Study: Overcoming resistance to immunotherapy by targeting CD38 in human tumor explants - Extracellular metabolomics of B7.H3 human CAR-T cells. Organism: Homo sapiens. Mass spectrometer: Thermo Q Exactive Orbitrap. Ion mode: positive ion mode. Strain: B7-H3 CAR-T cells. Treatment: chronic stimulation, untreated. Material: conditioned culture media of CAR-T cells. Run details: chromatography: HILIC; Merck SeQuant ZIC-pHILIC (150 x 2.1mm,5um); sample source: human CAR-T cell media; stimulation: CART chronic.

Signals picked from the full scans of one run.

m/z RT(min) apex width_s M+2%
261.156 8.15 3.5e5 9 -
225.098 8.15 3.4e5 15 -
260.070 8.17 1.2e6 9 -
284.135 8.17 9.5e5 15 -
380.048 8.17 4.7e5 21 -
190.071 8.17 3.5e5 47 -
277.031 8.19 4.5e5 8 -
855.840 8.19 3.9e5 20 -
166.044 8.20 8.1e5 16 -
158.093 8.20 7.9e5 22 -
167.053 8.20 7.3e5 7 -
205.082 8.20 7.0e5 10 -
313.032 8.20 6.7e5 18 -
341.083 8.20 5.8e5 12 -
261.054 8.20 5.2e5 12 -
176.038 8.20 4.5e5 10 -
289.085 8.20 3.5e5 10 -
293.080 8.20 3.5e5 15 -
192.087 8.22 3.2e6 10 -
310.096 8.22 2.4e6 12 -
951.045 8.22 1.7e6 21 -
292.085 8.22 1.5e6 12 -
244.064 8.22 9.9e5 9 -
158.154 8.22 7.6e5 56 -
333.019 8.22 7.6e5 14 -
159.077 8.22 5.2e5 25 -
212.103 8.22 4.8e5 18 -
205.102 8.22 3.8e5 14 -
283.140 8.24 3.3e6 16 -
198.088 8.24 1.9e6 12 -
173.092 8.24 1.3e6 15 -
166.045 8.24 1.3e6 12 -
951.268 8.24 1.0e6 10 -
202.180 8.24 5.7e5 78 -
296.073 8.24 3.8e5 26 -
142.074 8.26 1.8e6 14 -
123.040 8.26 1.5e6 63 -
245.113 8.26 8.8e5 12 -
950.488 8.26 7.0e5 23 -
155.107 8.26 4.2e5 36 -
